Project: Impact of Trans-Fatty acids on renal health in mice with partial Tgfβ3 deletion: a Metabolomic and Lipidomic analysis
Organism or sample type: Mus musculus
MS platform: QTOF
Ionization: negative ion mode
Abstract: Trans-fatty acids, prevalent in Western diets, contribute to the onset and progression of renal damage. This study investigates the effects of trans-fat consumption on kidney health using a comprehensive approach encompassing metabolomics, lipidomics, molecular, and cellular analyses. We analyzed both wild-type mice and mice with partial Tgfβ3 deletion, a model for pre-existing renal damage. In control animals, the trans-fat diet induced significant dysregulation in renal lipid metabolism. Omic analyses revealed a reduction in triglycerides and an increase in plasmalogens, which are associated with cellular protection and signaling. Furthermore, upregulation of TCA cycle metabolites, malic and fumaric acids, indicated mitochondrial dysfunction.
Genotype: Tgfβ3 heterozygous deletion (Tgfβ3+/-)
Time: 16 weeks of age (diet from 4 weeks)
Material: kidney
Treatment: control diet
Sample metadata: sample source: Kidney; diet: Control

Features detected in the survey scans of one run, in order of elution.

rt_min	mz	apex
29.99	163.978	1.3e3
30.01	524.849	1.1e3
30.03	1047.937	1.3e3
30.03	1024.934	1.0e3
30.04	180.900	2.2e3
30.04	180.913	1.5e3
30.04	104.996	1.0e3
30.06	233.945	1.1e3
30.08	339.988	9.2e2
30.09	305.918	8.9e2
30.11	160.976	2.3e3
30.11	188.932	1.0e3
30.11	654.980	9.1e2
30.13	532.018	1.6e3
30.13	449.971	1.1e3
30.13	724.955	1.0e3
30.13	129.938	9.9e2
30.14	148.955	2.0e3
30.14	1054.954	8.9e2
30.14	260.916	8.8e2
30.16	688.950	3.0e3
30.16	335.862	9.4e2
30.16	996.947	9.1e2
30.18	330.897	9.8e2
30.19	254.936	2.2e3
30.19	262.911	9.4e2
30.21	370.002	1.4e3
30.21	119.945	9.0e2
30.23	219.966	1.2e3
30.23	222.951	1.1e3
30.23	139.005	9.3e2
30.23	263.868	9.2e2
30.24	265.970	9.6e2
30.26	366.905	9.9e2
30.26	266.151	9.3e2
30.29	229.916	9.7e2
30.31	804.971	1.1e3
30.31	459.001	1.1e3
30.31	104.954	9.2e2
30.33	180.900	2.1e3
